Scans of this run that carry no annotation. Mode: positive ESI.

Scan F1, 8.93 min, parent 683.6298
MZ:
307.261, 308.264, 381.298, 383.313, 384.315, 384.336, 385.350, 386.346, 386.362, 409.334, 410.331, 411.360, 412.352, 550.483, 578.487, 578.523, 610.406, 665.647, 665.664, 666.453, 672.626, 672.678
Relative:
236, 125, 128, 423, 351, 172, 296, 484, 151, 440, 645, 200, 245, 231, 184, 999, 108, 141, 373, 113, 832, 114

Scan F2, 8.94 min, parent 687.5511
MZ:
149.023, 223.062, 267.999, 342.030, 405.284, 687.547
Relative:
17, 85, 70, 105, 86, 999

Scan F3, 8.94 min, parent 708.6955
MZ:
59.063, 264.269, 265.255, 282.279, 409.330, 411.347, 435.346, 437.360, 463.363, 463.380, 465.397, 491.408, 519.430, 521.455, 547.475, 575.502, 603.507, 603.531, 632.627, 650.639, 691.594, 708.696
Relative:
155, 13, 8, 6, 95, 51, 31, 32, 6, 14, 8, 9, 7, 12, 21, 47, 7, 22, 50, 26, 8, 999

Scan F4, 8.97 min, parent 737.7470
MZ:
88.114, 264.268, 282.278, 602.616, 614.621, 632.631, 650.641, 702.577, 720.508, 737.748
Relative:
370, 61, 9, 9, 13, 298, 98, 12, 13, 999

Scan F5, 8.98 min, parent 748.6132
MZ:
184.082, 341.089, 407.324, 432.352, 450.359, 492.377, 640.570, 658.575, 670.566, 688.597, 700.598, 730.582, 748.609
Relative:
9, 18, 8, 171, 114, 6, 11, 14, 18, 26, 11, 15, 999

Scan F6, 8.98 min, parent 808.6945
MZ:
184.074, 432.353, 450.361, 495.429, 509.418, 523.470, 535.434, 563.468, 591.488, 746.539, 746.568, 748.610, 766.620, 791.666, 791.689, 808.701
Relative:
54, 83, 43, 20, 25, 29, 81, 60, 26, 21, 26, 999, 25, 25, 41, 220

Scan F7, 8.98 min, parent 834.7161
MZ:
184.074, 427.368, 521.456, 535.437, 537.449, 547.469, 549.488, 561.451, 563.465, 575.508, 589.481, 591.492, 617.507, 617.524, 623.507, 728.587, 772.601, 774.610, 799.691, 817.689, 817.714, 834.712
Relative:
19, 22, 103, 244, 312, 232, 55, 130, 140, 59, 156, 82, 34, 21, 19, 31, 19, 30, 16, 103, 18, 999

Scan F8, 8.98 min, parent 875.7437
MZ:
59.061, 59.068, 184.073, 514.363, 535.433, 575.503, 673.650, 690.640, 690.670, 771.580, 771.614, 788.584, 788.614, 788.639, 815.660, 840.726, 875.740
Relative:
30, 9, 55, 27, 7, 29, 70, 47, 24, 100, 69, 38, 76, 13, 9, 74, 999

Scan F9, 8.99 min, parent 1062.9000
MZ:
310.312, 413.266, 672.626, 1045.849, 1062.899
Relative:
21, 127, 999, 69, 541

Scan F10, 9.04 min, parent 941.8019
MZ:
184.074, 685.560, 854.698, 881.574, 883.741, 906.765, 923.775, 938.763, 941.795
Relative:
148, 29, 20, 8, 8, 5, 7, 6, 999

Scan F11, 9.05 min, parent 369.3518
MZ:
69.070, 93.073, 95.089, 105.070, 107.088, 111.117, 121.111, 123.118, 135.115, 147.116, 149.027, 149.135, 161.137, 164.956, 175.144, 215.177, 221.006, 247.243, 259.242, 266.980, 327.087
Relative:
37, 57, 279, 121, 138, 31, 130, 131, 172, 323, 145, 145, 338, 266, 118, 87, 198, 326, 191, 999, 214

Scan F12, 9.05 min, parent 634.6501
MZ:
266.283, 268.299, 284.296, 368.388, 616.636, 634.648
Relative:
245, 14, 36, 99, 366, 999

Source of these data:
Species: Homo sapiens
Sample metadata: clinical group: control; material: plasma
Dataset: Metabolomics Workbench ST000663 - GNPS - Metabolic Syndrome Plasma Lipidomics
